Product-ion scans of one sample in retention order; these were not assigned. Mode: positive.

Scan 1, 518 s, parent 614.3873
(334.154, 100)
(335.158, 49)
(277.083, 27)
(295.092, 22)
(332.139, 21)
(278.090, 20)
(238.061, 12)
(291.099, 11)
(337.161, 10)
(333.143, 10)
(275.069, 10)
(210.028, 10)
(224.045, 9)
(269.076, 8)
(263.066, 8)
(296.098, 7)
(336.159, 7)
(352.168, 7)
(237.051, 7)
(330.124, 7)
(276.074, 7)
(225.046, 7)
(169.999, 6)
(309.107, 6)
(264.075, 6)
(198.028, 6)
(256.068, 6)
(215.034, 5)

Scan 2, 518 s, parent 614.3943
(334.156, 100)
(335.161, 42)
(277.086, 39)
(295.096, 27)
(332.138, 25)
(238.063, 21)
(278.094, 18)
(275.070, 15)
(291.102, 14)
(337.164, 13)
(255.068, 12)
(333.148, 12)
(224.046, 10)
(263.070, 10)
(352.170, 8)
(206.037, 8)
(262.064, 8)
(296.102, 8)
(229.063, 7)
(237.055, 7)
(281.082, 7)
(251.067, 7)
(192.022, 7)
(250.064, 6)
(276.075, 6)
(236.046, 6)
(220.053, 6)
(155.985, 6)

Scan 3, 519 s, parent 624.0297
(622.025, 100)
(540.002, 12)
(477.987, 5)
(393.968, 4)

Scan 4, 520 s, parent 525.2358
(525.236, 100)
(184.072, 17)
(241.061, 5)
(342.306, 5)
(443.984, 5)
(186.077, 4)
(239.107, 4)
(249.753, 4)
(225.046, 4)
(175.076, 4)
(425.697, 4)
(266.920, 4)
(275.084, 4)
(153.909, 4)
(190.057, 4)
(257.075, 4)
(339.280, 4)
(361.149, 4)
(405.682, 4)
(104.102, 4)
(330.001, 3)
(462.228, 3)
(311.905, 3)
(319.202, 3)
(267.057, 3)
(335.163, 3)
(252.879, 3)
(276.081, 3)

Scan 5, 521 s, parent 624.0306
(622.029, 100)
(540.005, 12)
(558.015, 5)

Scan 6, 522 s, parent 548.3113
(313.119, 100)
(447.191, 95)
(283.111, 35)
(133.065, 33)
(227.047, 32)
(503.250, 28)
(504.255, 28)
(448.193, 25)
(284.117, 25)
(171.115, 21)
(329.211, 19)
(314.123, 19)
(331.132, 17)
(119.085, 17)
(369.184, 16)
(494.010, 15)
(339.173, 14)
(111.045, 14)
(242.163, 13)
(449.269, 13)
(315.126, 12)
(226.034, 12)
(399.973, 11)
(171.033, 11)
(217.052, 11)
(428.704, 11)
(193.119, 11)
(263.909, 11)

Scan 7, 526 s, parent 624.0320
(622.029, 100)
(540.005, 13)
(477.988, 5)

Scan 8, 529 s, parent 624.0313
(622.028, 100)
(540.004, 13)
(477.988, 5)

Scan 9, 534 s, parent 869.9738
(204.086, 100)
(186.076, 32)
(264.268, 32)
(138.054, 22)
(536.501, 20)
(366.140, 18)
(168.066, 16)
(205.089, 13)
(518.490, 13)
(252.271, 11)
(126.055, 10)
(144.063, 9)
(350.142, 8)
(537.502, 8)
(520.507, 8)
(265.268, 7)
(860.611, 6)
(351.150, 6)
(519.492, 5)
(367.146, 5)
(506.488, 5)
(184.071, 5)
(272.261, 5)

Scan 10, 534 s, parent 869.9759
(204.086, 100)
(186.076, 36)
(264.267, 29)
(138.054, 21)
(144.066, 18)
(518.492, 18)
(126.054, 16)
(536.498, 16)
(205.090, 14)
(168.063, 14)
(537.509, 13)
(252.266, 11)
(350.143, 11)
(519.497, 10)
(366.140, 9)
(283.282, 7)
(187.077, 7)
(512.190, 6)
(184.072, 5)
(860.599, 5)
(698.550, 5)
(506.489, 5)
(391.885, 5)
(861.619, 5)
(282.280, 4)
(253.269, 4)

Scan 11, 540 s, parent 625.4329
(622.028, 100)
(623.031, 41)
(540.006, 16)
(558.015, 6)
(477.987, 6)
(541.007, 6)
(393.970, 4)

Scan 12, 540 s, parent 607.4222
(351.225, 100)
(310.159, 35)
(607.416, 34)
(184.018, 28)
(329.177, 22)
(170.001, 21)
(113.975, 20)
(352.230, 19)
(159.980, 19)
(188.013, 19)
(129.970, 19)
(347.187, 18)
(311.161, 17)
(348.194, 16)
(226.063, 16)
(127.992, 16)
(312.171, 15)
(198.035, 15)
(142.005, 14)
(202.028, 13)
(115.954, 13)
(411.217, 13)
(390.160, 12)
(151.998, 12)
(241.082, 11)
(330.174, 11)
(240.080, 10)
(308.144, 10)

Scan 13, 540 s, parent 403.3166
(403.317, 100)
(117.958, 11)
(360.188, 11)
(137.129, 10)
(115.964, 10)
(199.000, 9)
(127.956, 8)
(193.028, 8)
(247.932, 8)
(401.288, 7)
(299.196, 7)
(339.186, 7)
(335.250, 7)
(182.021, 6)
(227.995, 6)
(170.094, 6)
(232.241, 6)
(233.968, 6)
(143.083, 6)
(161.035, 6)
(337.021, 6)
(121.063, 6)
(188.998, 6)
(191.003, 6)
(125.991, 6)
(195.138, 6)
(211.005, 6)
(219.051, 6)

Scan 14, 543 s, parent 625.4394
(622.033, 100)
(623.035, 39)
(540.009, 14)
(541.012, 7)
(477.992, 6)
(393.971, 5)

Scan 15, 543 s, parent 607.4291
(310.161, 100)
(351.227, 88)
(188.013, 51)
(170.001, 43)
(347.189, 43)
(329.180, 39)
(184.020, 38)
(127.990, 34)
(311.168, 29)
(202.028, 27)
(159.983, 26)
(309.149, 22)
(198.034, 20)
(129.969, 19)
(312.174, 19)
(212.048, 17)
(141.970, 17)
(143.985, 17)
(240.086, 17)
(605.336, 16)
(352.234, 16)
(115.954, 16)
(194.078, 15)
(113.977, 15)
(226.062, 15)
(185.996, 14)
(155.991, 13)
(268.115, 13)

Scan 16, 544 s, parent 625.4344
(622.028, 100)
(623.031, 41)
(540.005, 15)
(477.990, 8)
(558.016, 7)
(541.007, 4)
(475.992, 4)

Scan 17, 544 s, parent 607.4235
(310.159, 100)
(188.012, 96)
(347.191, 75)
(212.051, 65)
(311.164, 62)
(329.177, 52)
(170.002, 41)
(198.031, 39)
(365.193, 37)
(312.169, 34)
(182.022, 33)
(129.970, 31)
(141.972, 31)
(309.148, 29)
(185.996, 28)
(155.987, 25)
(453.270, 25)
(184.018, 25)
(155.008, 25)
(308.143, 22)
(168.999, 22)
(268.109, 22)
(159.982, 21)
(607.423, 21)
(327.156, 21)
(109.983, 20)
(553.267, 20)
(167.986, 20)

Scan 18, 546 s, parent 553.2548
(553.254, 100)
(119.088, 10)
(198.053, 9)
(419.180, 7)
(313.201, 7)
(331.219, 6)
(295.189, 6)
(167.002, 6)
(184.065, 6)
(478.330, 5)
(505.366, 5)
(550.414, 5)
(166.084, 5)
(410.392, 5)
(257.283, 5)
(155.145, 5)
(169.998, 5)
(329.146, 5)
(383.058, 5)
(157.012, 5)
(468.704, 5)
(220.155, 5)
(413.462, 5)
(124.082, 4)
(133.979, 4)
(149.138, 4)
(263.128, 4)
(385.275, 4)

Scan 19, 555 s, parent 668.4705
(622.031, 100)
(623.041, 25)
(540.013, 17)
(341.305, 11)
(624.033, 10)
(184.080, 9)
(389.225, 9)
(455.979, 8)
(310.165, 8)
(338.195, 8)
(254.099, 8)
(240.085, 7)
(477.989, 7)
(334.162, 7)
(174.967, 7)
(286.080, 7)
(311.161, 7)
(115.957, 6)
(609.141, 6)
(143.008, 6)
(492.128, 6)
(101.993, 6)
(244.938, 6)
(420.213, 6)
(421.773, 6)
(519.073, 6)
(155.111, 6)
(393.965, 6)

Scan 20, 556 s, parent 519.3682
(519.368, 100)
(161.067, 10)
(184.072, 10)
(186.081, 8)
(475.330, 7)
(418.351, 7)
(194.222, 7)
(232.046, 7)
(122.985, 6)
(194.053, 6)
(242.152, 6)
(215.125, 6)
(280.940, 6)
(125.059, 6)
(173.084, 6)
(286.050, 6)
(314.857, 6)
(339.159, 6)
(343.058, 6)
(502.278, 6)
(144.959, 6)
(241.936, 6)
(251.303, 6)
(341.296, 6)
(345.281, 6)
(212.136, 6)
(445.312, 6)
(172.990, 6)

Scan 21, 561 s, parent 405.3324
(405.332, 100)
(321.211, 28)
(339.219, 26)
(357.227, 15)
(136.970, 10)
(320.761, 10)
(250.074, 9)
(149.024, 9)
(168.999, 9)
(103.961, 9)
(142.027, 9)
(93.912, 9)
(107.087, 8)
(199.011, 8)
(366.177, 8)
(365.185, 8)
(127.946, 8)
(347.157, 8)
(345.323, 8)
(107.048, 7)
(121.098, 7)
(201.092, 7)
(211.081, 7)
(298.801, 7)
(347.224, 7)
(403.319, 7)
(121.008, 7)
(197.145, 7)

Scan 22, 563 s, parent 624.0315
(622.028, 100)
(540.005, 14)
(477.987, 6)
(558.015, 5)
(475.991, 4)

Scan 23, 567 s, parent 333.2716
(135.114, 100)
(121.099, 91)
(107.083, 72)
(91.051, 51)
(105.068, 49)
(109.100, 42)
(207.134, 42)
(249.179, 39)
(221.147, 37)
(131.082, 35)
(119.083, 33)
(149.127, 32)
(129.068, 31)
(205.189, 31)
(191.170, 30)
(159.114, 30)
(177.159, 30)
(163.144, 27)
(333.271, 24)
(147.114, 24)
(189.161, 23)
(123.114, 22)
(145.099, 21)
(235.161, 21)
(199.147, 20)
(149.096, 20)
(108.086, 19)
(93.068, 19)

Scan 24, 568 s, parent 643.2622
(643.264, 100)
(391.137, 7)
(558.596, 5)
(191.045, 5)
(623.289, 5)
(241.056, 5)
(135.115, 4)
(170.985, 4)
(375.201, 4)
(472.289, 4)
(199.952, 4)
(306.987, 4)
(364.126, 4)
(161.125, 4)
(271.144, 4)
(288.063, 4)
(301.276, 4)
(480.270, 4)
(585.224, 4)
(119.084, 4)
(201.030, 4)
(344.208, 4)
(367.163, 4)
(267.055, 4)
(305.060, 4)
(332.139, 4)
(511.085, 4)
(190.932, 4)

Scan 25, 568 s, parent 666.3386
(621.282, 100)
(622.003, 77)
(622.286, 44)
(433.137, 16)
(623.290, 14)
(623.018, 13)
(565.227, 8)
(664.423, 8)
(557.984, 6)
(567.235, 5)
(186.957, 4)
(248.046, 4)
(184.067, 4)
(93.064, 4)
(228.073, 4)
(386.193, 4)

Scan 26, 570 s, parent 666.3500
(622.013, 100)
(621.295, 81)
(622.296, 31)
(623.016, 19)
(539.995, 11)
(623.296, 11)
(433.143, 7)
(558.001, 6)
(455.981, 5)

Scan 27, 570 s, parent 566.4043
(425.388, 100)
(426.390, 25)
(394.394, 13)
(395.398, 12)
(216.061, 11)
(220.959, 10)
(319.168, 10)
(231.071, 9)
(285.880, 9)
(349.334, 9)
(351.168, 9)
(407.963, 9)
(530.409, 9)
(229.184, 9)
(184.083, 9)
(364.167, 9)
(240.996, 8)
(370.373, 8)
(107.049, 8)
(109.093, 8)
(306.940, 8)
(424.241, 8)
(190.991, 8)
(448.758, 8)
(318.005, 8)
(432.804, 8)
(505.399, 8)
(231.035, 8)

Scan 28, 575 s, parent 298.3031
(298.304, 100)
(102.088, 19)
(115.958, 5)
(116.105, 5)
(189.865, 4)
(191.082, 4)
(235.869, 4)
(257.243, 4)
(114.086, 3)
(151.042, 3)
(105.883, 3)
(95.082, 3)
(103.073, 3)
(111.112, 3)
(118.113, 3)
(186.179, 3)
(198.100, 3)
(227.110, 3)
(119.953, 3)
(234.895, 3)
(54.987, 3)
(130.117, 3)
(156.884, 3)
(88.089, 3)
(98.093, 3)
(243.890, 3)
(109.095, 3)
(173.126, 3)

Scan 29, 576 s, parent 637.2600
(581.203, 100)
(637.260, 52)
(525.142, 47)
(337.000, 47)
(393.058, 41)
(582.205, 36)
(526.146, 12)
(239.030, 11)
(394.059, 10)
(147.106, 9)
(295.087, 9)
(469.081, 7)
(583.211, 6)
(338.003, 6)

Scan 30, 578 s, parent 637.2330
(581.177, 100)
(393.042, 42)
(336.985, 41)
(525.120, 38)
(637.232, 33)
(582.179, 31)
(147.100, 10)
(526.123, 10)
(469.063, 10)
(583.181, 7)
(394.044, 6)
(239.020, 5)
(337.989, 4)

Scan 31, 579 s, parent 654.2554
(581.175, 100)
(637.232, 74)
(525.120, 37)
(582.179, 36)
(638.234, 27)
(393.040, 23)
(336.986, 15)
(526.123, 8)
(639.237, 7)
(469.063, 6)
(583.182, 5)

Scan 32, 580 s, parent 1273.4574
(637.232, 100)
(638.235, 34)
(581.177, 33)
(582.181, 16)
(639.237, 10)
(525.118, 5)

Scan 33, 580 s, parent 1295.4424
(659.212, 100)
(660.215, 38)
(637.232, 23)
(661.218, 10)
(638.236, 7)
(581.175, 5)

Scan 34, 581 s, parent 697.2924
(659.243, 100)
(660.251, 12)
(525.149, 11)
(581.205, 10)
(311.272, 8)
(637.262, 8)
(582.199, 7)
(677.257, 6)
(312.273, 6)
(660.093, 4)
(638.262, 4)

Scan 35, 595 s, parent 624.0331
(622.029, 100)
(540.004, 13)
(477.988, 6)
(558.015, 5)

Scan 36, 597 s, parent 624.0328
(622.029, 100)
(540.005, 14)
(477.989, 6)
(558.016, 5)

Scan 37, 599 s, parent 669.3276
(622.028, 100)
(613.267, 35)
(369.181, 34)
(669.328, 27)
(557.203, 19)
(623.031, 19)
(181.025, 16)
(245.092, 14)
(614.267, 14)
(338.209, 11)
(301.155, 10)
(331.952, 10)
(375.223, 9)
(479.011, 9)
(540.003, 9)
(393.973, 8)
(421.896, 8)
(370.189, 8)
(124.029, 8)
(369.244, 7)
(184.077, 7)
(229.029, 7)
(477.971, 7)
(315.080, 6)
(326.368, 6)
(248.195, 6)
(194.945, 6)
(350.011, 6)

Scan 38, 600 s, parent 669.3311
(622.028, 100)
(369.181, 34)
(181.024, 27)
(613.268, 23)
(669.333, 19)
(623.031, 12)
(301.156, 11)
(614.275, 11)
(624.026, 11)
(353.183, 9)
(455.968, 9)
(477.980, 9)
(541.001, 9)
(227.044, 9)
(327.128, 8)
(447.190, 8)
(313.119, 8)
(245.023, 7)
(540.008, 7)
(349.978, 7)
(415.966, 7)
(557.189, 7)
(491.428, 6)
(623.175, 6)
(205.160, 6)
(429.026, 6)
(331.951, 6)
(558.189, 6)

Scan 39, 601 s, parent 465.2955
(465.294, 100)
(141.961, 23)
(112.998, 19)
(155.983, 16)
(283.111, 16)
(237.024, 15)
(297.140, 14)
(199.053, 14)
(191.185, 14)
(215.949, 14)
(310.153, 14)
(184.010, 13)
(216.098, 13)
(181.057, 13)
(369.257, 12)
(169.025, 12)
(399.803, 12)
(121.056, 12)
(219.180, 12)
(295.337, 11)
(423.281, 11)
(281.117, 11)
(341.191, 11)
(238.858, 11)
(252.077, 11)
(266.872, 10)
(339.154, 10)
(95.081, 10)

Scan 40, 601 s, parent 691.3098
(691.311, 100)
(184.889, 16)
(398.738, 14)
(200.988, 13)
(335.178, 13)
(124.095, 13)
(616.997, 13)
(250.971, 13)
(439.142, 13)
(325.804, 12)
(689.346, 12)
(385.096, 11)
(648.986, 11)
(256.063, 11)
(620.091, 11)
(493.104, 11)
(536.716, 11)
(292.002, 10)
(469.203, 10)
(572.617, 10)
(530.320, 10)
(247.925, 10)
(346.791, 10)
(688.443, 10)
(207.189, 10)
(461.387, 10)
(531.149, 10)
(291.086, 9)

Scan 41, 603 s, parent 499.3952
(499.393, 100)
(159.066, 14)
(381.299, 14)
(184.069, 13)
(135.116, 10)
(214.925, 10)
(351.165, 10)
(284.987, 9)
(331.096, 9)
(125.003, 8)
(277.086, 8)
(320.875, 8)
(382.350, 8)
(179.110, 8)
(297.126, 8)
(309.145, 8)
(417.376, 8)
(162.902, 7)
(170.932, 7)
(251.074, 7)
(300.959, 7)
(335.065, 7)
(148.014, 7)
(149.131, 7)
(251.052, 7)
(243.982, 7)
(281.951, 7)
(296.233, 7)

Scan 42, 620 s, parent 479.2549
(479.254, 100)
(339.188, 21)
(357.207, 15)
(223.168, 11)
(181.050, 11)
(230.143, 11)
(309.193, 11)
(415.082, 10)
(115.959, 10)
(424.207, 10)
(157.916, 9)
(201.019, 9)
(255.147, 9)
(365.289, 9)
(375.210, 9)
(422.162, 9)
(395.709, 9)
(243.070, 9)
(233.892, 9)
(413.783, 9)
(298.181, 8)
(117.959, 8)
(246.150, 8)
(339.275, 8)
(156.960, 8)
(249.869, 8)
(228.942, 8)
(265.098, 8)

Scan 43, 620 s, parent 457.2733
(401.213, 100)
(345.151, 71)
(289.088, 16)
(346.153, 16)
(345.189, 15)
(133.926, 12)
(375.215, 12)
(402.218, 12)
(302.218, 12)
(231.073, 11)
(219.030, 11)
(311.034, 11)
(192.973, 11)
(188.995, 10)
(161.986, 10)
(297.108, 10)
(132.935, 10)
(339.196, 10)
(357.199, 10)
(131.929, 9)
(159.961, 9)
(168.055, 9)
(270.117, 9)
(299.123, 9)
(155.118, 9)
(185.086, 9)
(233.142, 9)
(184.066, 9)

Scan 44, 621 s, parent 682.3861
(637.328, 100)
(353.182, 64)
(581.268, 55)
(165.027, 42)
(638.328, 41)
(582.269, 38)
(354.188, 29)
(639.326, 19)
(682.385, 18)
(241.056, 16)
(338.183, 15)
(525.221, 14)
(184.074, 12)
(556.119, 12)
(368.278, 11)
(257.243, 11)
(154.084, 11)
(297.130, 10)
(640.351, 10)
(194.996, 10)
(492.950, 10)
(189.162, 9)
(383.235, 9)
(431.161, 9)
(194.023, 9)
(237.152, 9)
(203.013, 9)
(280.850, 9)

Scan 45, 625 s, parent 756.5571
(756.555, 100)
(184.072, 14)
(313.269, 9)
(502.346, 8)
(324.077, 8)
(185.083, 7)
(630.435, 7)
(617.491, 6)
(414.231, 6)
(181.992, 6)
(412.199, 6)
(511.849, 6)
(105.074, 6)
(519.785, 6)
(146.985, 6)
(320.972, 6)
(399.258, 6)
(548.216, 6)
(549.203, 6)
(671.384, 6)
(129.053, 5)
(143.088, 5)
(401.207, 5)
(320.872, 5)
(636.759, 5)
(683.602, 5)
(215.984, 5)
(251.194, 5)

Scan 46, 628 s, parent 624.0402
(622.038, 100)
(540.013, 13)
(477.994, 6)
(558.023, 5)

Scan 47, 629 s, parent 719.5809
(184.075, 100)
(265.271, 14)
(264.269, 12)
(185.083, 10)
(719.572, 7)
(564.733, 6)
(109.103, 6)
(256.974, 6)
(381.292, 6)
(519.519, 6)
(184.113, 6)
(256.081, 5)
(290.253, 5)
(99.992, 5)
(125.022, 5)
(104.108, 5)
(357.152, 5)
(536.505, 5)
(699.547, 5)
(101.108, 5)
(528.064, 5)
(325.210, 5)
(489.516, 5)
(500.719, 5)
(510.198, 5)
(587.071, 5)
(202.900, 5)
(349.243, 5)

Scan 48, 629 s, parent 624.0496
(622.045, 100)
(540.020, 14)
(478.002, 6)
(558.031, 6)
(393.980, 4)

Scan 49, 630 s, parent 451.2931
(451.292, 100)
(395.276, 15)
(185.018, 13)
(286.995, 13)
(115.096, 12)
(124.019, 11)
(161.888, 11)
(215.045, 11)
(299.136, 11)
(128.962, 11)
(329.185, 11)
(133.973, 11)
(346.157, 11)
(156.007, 10)
(184.076, 10)
(310.154, 10)
(289.144, 10)
(114.094, 10)
(224.239, 10)
(347.205, 10)
(206.952, 10)
(341.237, 10)
(390.273, 10)
(419.396, 10)
(235.174, 10)
(341.313, 10)
(181.025, 9)
(313.211, 9)

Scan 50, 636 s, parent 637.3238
(637.321, 100)
(449.163, 17)
(581.259, 16)
(271.215, 12)
(170.003, 11)
(269.138, 11)
(158.978, 10)
(582.287, 10)
(432.435, 10)
(152.004, 9)
(353.789, 9)
(371.212, 9)
(330.246, 9)
(635.591, 9)
(264.281, 9)
(140.072, 9)
(150.059, 9)
(224.138, 9)
(356.069, 9)
(338.205, 8)
(239.041, 8)
(171.001, 8)
(577.937, 8)
(72.964, 8)
(113.006, 8)
(297.129, 8)
(389.956, 8)
(148.014, 8)

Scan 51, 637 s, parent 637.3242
(637.321, 100)
(449.164, 29)
(227.059, 13)
(581.261, 10)
(184.894, 7)
(357.222, 7)
(230.803, 6)
(231.084, 6)
(582.263, 6)
(310.169, 5)
(353.211, 5)
(201.894, 5)
(251.127, 5)
(281.110, 5)
(393.104, 5)
(349.049, 5)
(354.312, 5)
(301.780, 5)
(465.265, 5)
(469.136, 5)
(211.059, 5)
(284.939, 5)
(335.188, 5)
(141.975, 5)
(125.982, 5)
(271.213, 5)
(447.397, 5)
(193.090, 5)

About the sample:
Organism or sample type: Homo sapiens
Mass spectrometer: maXis
Preparation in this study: 2013 protocol into aqueous and organic fractions; UPLC-QTOF MS on a maXis instrument.
Material: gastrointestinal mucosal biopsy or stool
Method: organic extract, maXis
Dataset: Human dataset
Keywords: Human, Gastrointestinal tract
Accession: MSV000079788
